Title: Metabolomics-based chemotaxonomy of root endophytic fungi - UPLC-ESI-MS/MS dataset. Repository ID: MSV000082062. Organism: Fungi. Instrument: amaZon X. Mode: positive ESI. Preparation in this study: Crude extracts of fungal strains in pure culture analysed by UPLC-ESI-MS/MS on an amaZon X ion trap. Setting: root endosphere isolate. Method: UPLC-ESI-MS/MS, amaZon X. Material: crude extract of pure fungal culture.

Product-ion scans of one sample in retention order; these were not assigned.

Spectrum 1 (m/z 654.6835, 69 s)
196.1255 | 739
210.1631 | 999
214.1401 | 450
228.1039 | 298
441.2354 | 340
445.0583 | 192
527.1974 | 214
541.2316 | 229
626.0758 | 171
626.2659 | 147

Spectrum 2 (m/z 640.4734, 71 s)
196.0946 | 999
197.1063 | 117
214.1146 | 601
215.1223 | 138
427.2441 | 201
527.2263 | 591
528.1895 | 166
578.0161 | 73
607.0319 | 78
612.3063 | 104

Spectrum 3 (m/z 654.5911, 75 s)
196.1468 | 952
210.1509 | 999
214.1342 | 330
228.1120 | 272
427.2874 | 188
441.1537 | 292
527.2141 | 246
541.2690 | 402
625.7643 | 139
626.3179 | 327

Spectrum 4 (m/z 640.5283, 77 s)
196.1344 | 999
197.1391 | 136
214.1470 | 404
427.2056 | 200
527.2125 | 319
528.1714 | 109
582.3264 | 103
612.3049 | 252
614.7729 | 109
623.9368 | 91

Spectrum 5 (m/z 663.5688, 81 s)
495.2566 | 120
496.1913 | 99
549.2562 | 38
551.2220 | 601
552.2378 | 260
553.2348 | 37
607.2552 | 999
608.2840 | 411
609.3382 | 35
647.3330 | 33

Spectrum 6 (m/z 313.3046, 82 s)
109.1386 | 480
115.9907 | 385
123.0587 | 353
240.1217 | 451
257.2493 | 776
271.8340 | 322
293.9146 | 386
294.9067 | 325
295.1774 | 301
296.2841 | 999

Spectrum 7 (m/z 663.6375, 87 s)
495.2522 | 110
496.2415 | 38
551.2790 | 565
552.2466 | 149
553.2429 | 51
607.3010 | 999
608.2930 | 418
632.1951 | 35
647.3285 | 31
657.2671 | 31

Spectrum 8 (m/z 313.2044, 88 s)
109.0862 | 482
226.0844 | 329
239.1911 | 655
256.1851 | 276
257.2943 | 999
268.0535 | 285
280.0154 | 595
285.9593 | 299
295.2556 | 616
296.0412 | 606

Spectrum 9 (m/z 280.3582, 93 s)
149.0839 | 69
153.0307 | 65
180.0360 | 999
181.0577 | 102
203.9908 | 69
220.0263 | 63
245.1298 | 133
262.0600 | 54
263.1942 | 244
264.9926 | 59

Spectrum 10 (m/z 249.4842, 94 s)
163.0872 | 63
189.0042 | 999
190.0417 | 120
193.2370 | 94
204.9800 | 82
216.9943 | 157
221.0352 | 63
231.0515 | 315
231.1754 | 51
232.0518 | 182

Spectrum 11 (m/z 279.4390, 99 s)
147.9638 | 77
153.0437 | 133
179.1158 | 59
180.0137 | 999
182.0965 | 68
209.2118 | 59
219.0097 | 168
235.0137 | 78
245.2587 | 47
263.1554 | 67

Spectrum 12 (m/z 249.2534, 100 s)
189.0202 | 999
189.9702 | 82
203.9445 | 204
217.0350 | 295
218.0000 | 81
219.7726 | 106
222.0443 | 69
229.9373 | 72
231.0417 | 361
231.9474 | 68

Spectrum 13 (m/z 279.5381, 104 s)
124.0932 | 76
130.0219 | 80
153.0607 | 109
180.0492 | 999
182.1002 | 123
191.0134 | 68
219.0398 | 94
243.1908 | 79
250.9350 | 74
259.9887 | 105

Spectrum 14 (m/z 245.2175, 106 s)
120.1556 | 999
131.0508 | 269
171.0804 | 239
185.1528 | 268
199.2318 | 996
200.1295 | 228
201.1185 | 534
217.1128 | 757
228.1337 | 631
229.0201 | 236

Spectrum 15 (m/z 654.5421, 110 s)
186.0700 | 205
196.1353 | 869
210.1235 | 999
211.1387 | 172
214.0912 | 315
228.1105 | 275
441.1079 | 153
527.3009 | 215
541.2081 | 182
626.2271 | 228

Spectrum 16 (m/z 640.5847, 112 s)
196.1280 | 999
197.0910 | 102
214.0891 | 433
315.0449 | 103
427.0328 | 90
427.2813 | 165
527.1341 | 279
536.8656 | 104
588.0558 | 83
612.2240 | 88

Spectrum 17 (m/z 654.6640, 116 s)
196.0951 | 999
210.1179 | 905
214.1608 | 787
228.1091 | 224
541.1822 | 456
563.1895 | 304
590.0081 | 222
630.3178 | 222
632.6986 | 277
643.8975 | 243

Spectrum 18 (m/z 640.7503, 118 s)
196.1302 | 999
214.1180 | 553
314.1315 | 140
427.1991 | 186
527.2800 | 255
577.0823 | 183
593.3250 | 152
611.8090 | 172
612.3074 | 129
621.5322 | 163

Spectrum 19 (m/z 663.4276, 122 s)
336.1343 | 43
495.2376 | 71
496.2145 | 52
551.2627 | 527
552.2234 | 290
607.2869 | 999
608.3022 | 338
609.3632 | 52
621.0383 | 40
647.3649 | 45

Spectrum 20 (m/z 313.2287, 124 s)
123.0939 | 600
159.0531 | 537
252.9958 | 528
266.7719 | 669
285.2723 | 556
295.2482 | 796
296.3209 | 866
297.0059 | 698
306.3422 | 552
308.8038 | 999

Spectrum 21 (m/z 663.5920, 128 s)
332.1115 | 39
495.2523 | 111
551.2365 | 763
552.2877 | 189
553.2285 | 99
599.8880 | 45
607.3182 | 999
608.2998 | 494
637.1798 | 43
647.3308 | 68

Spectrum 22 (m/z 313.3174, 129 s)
109.1433 | 231
123.0352 | 626
187.2012 | 345
206.9597 | 228
257.1991 | 999
258.0845 | 273
274.2091 | 231
295.0524 | 728
295.9962 | 352
296.3439 | 309

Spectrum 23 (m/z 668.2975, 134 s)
196.1378 | 769
210.1523 | 999
228.0349 | 915
441.2706 | 477
464.8345 | 342
532.0219 | 335
607.2528 | 595
633.1100 | 524
643.7751 | 421
646.5504 | 465

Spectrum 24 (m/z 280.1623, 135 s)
153.0384 | 131
154.1390 | 122
180.0435 | 999
181.0152 | 179
182.1316 | 92
219.0836 | 135
220.0334 | 83
248.9650 | 87
262.0450 | 82
263.2359 | 97

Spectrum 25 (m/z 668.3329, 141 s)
210.1330 | 999
228.1383 | 538
310.1276 | 254
338.1398 | 420
460.0606 | 237
503.0546 | 245
620.7114 | 359
622.7029 | 401
643.6172 | 275
657.4946 | 308

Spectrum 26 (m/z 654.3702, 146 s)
196.1265 | 999
210.1806 | 811
338.9906 | 148
441.1412 | 183
591.9308 | 197
607.2142 | 151
610.0764 | 154
626.3399 | 214
627.8193 | 157
637.9030 | 159

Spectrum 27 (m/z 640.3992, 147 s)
196.1088 | 999
214.1068 | 448
310.0271 | 193
427.1488 | 195
445.1969 | 145
527.2144 | 265
528.2555 | 154
555.1584 | 182
609.8264 | 176
612.2892 | 183

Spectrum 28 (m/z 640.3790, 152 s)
186.1736 | 98
196.1299 | 999
197.1254 | 128
214.1108 | 291
356.9650 | 98
427.2089 | 198
527.1675 | 464
611.1468 | 96
612.2836 | 140
617.3358 | 106

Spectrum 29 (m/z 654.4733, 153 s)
196.1358 | 819
210.1461 | 999
214.1451 | 550
228.1961 | 352
441.2730 | 455
446.1758 | 286
527.1713 | 372
541.2000 | 349
636.9727 | 315
638.1820 | 315

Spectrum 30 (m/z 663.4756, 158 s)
336.0897 | 44
495.2231 | 136
551.2545 | 563
551.8712 | 47
552.2414 | 258
552.3756 | 48
607.2861 | 999
608.2747 | 409
609.3690 | 44
640.4856 | 40
